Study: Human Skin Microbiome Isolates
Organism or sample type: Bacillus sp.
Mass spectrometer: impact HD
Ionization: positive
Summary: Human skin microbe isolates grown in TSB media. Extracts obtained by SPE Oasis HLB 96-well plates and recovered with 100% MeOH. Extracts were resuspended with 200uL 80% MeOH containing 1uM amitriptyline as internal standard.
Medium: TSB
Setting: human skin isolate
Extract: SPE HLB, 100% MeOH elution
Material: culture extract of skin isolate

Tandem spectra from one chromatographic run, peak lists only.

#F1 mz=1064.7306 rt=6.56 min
#m/z  I %
199.162  20
227.161  33
328.179  22
342.193  21
380.274  19
441.267  51
493.359  20
511.370  19
624.455  29
685.449  100
686.455  47
1060.681  61
1061.688  27
1064.729  97

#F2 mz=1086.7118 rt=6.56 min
#m/z  I %
707.441  1
1082.673  1
1086.712  100

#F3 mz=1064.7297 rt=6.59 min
#m/z  I %
227.161  29
328.177  17
342.194  17
380.274  26
398.282  17
441.266  41
493.360  15
511.370  25
554.355  20
624.458  28
685.451  100
686.452  37
951.643  16
1064.729  74

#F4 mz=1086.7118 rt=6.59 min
#m/z  I %
1059.695  1
1086.710  100

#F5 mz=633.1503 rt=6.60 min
#m/z  I %
184.876  3
224.049  4
225.042  3
299.051  4
301.047  5
329.235  5
355.054  3
356.064  4
357.059  6
358.063  4
361.027  3
631.317  3
631.484  5
633.150  100

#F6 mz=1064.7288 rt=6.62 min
#m/z  I %
227.161  29
342.192  20
380.271  28
398.285  19
441.267  42
493.359  18
511.372  24
624.457  23
685.451  100
686.452  39
723.533  17
951.640  17
1060.686  24
1064.728  87

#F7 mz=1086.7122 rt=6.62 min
#m/z  I %
707.425  1
1086.712  100

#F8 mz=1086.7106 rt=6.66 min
#m/z  I %
1082.663  6
1086.711  100

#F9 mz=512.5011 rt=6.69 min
#m/z  I %
109.079  5
137.109  8
228.217  14
256.251  81
257.255  25
265.087  6
274.260  6
283.251  100
284.255  35
285.260  7
311.282  12
509.297  6
509.468  6
512.504  67

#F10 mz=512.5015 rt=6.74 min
#m/z  I %
97.075  5
102.065  5
122.072  5
184.870  9
256.251  100
257.253  12
271.213  5
274.260  11
283.252  87
284.253  20
299.248  9
311.292  5
510.840  7
512.497  40

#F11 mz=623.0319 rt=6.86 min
#m/z  I %
289.932  9
331.946  12
351.950  12
393.965  24
413.971  16
415.965  14
455.983  20
457.980  6
475.988  22
477.986  40
540.004  100
541.006  9
558.015  37
623.032  90

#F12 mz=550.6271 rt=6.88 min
#m/z  I %
179.052  3
195.046  3
229.138  4
298.340  3
489.302  3
509.306  3
547.372  3
548.052  2
548.283  2
550.627  100
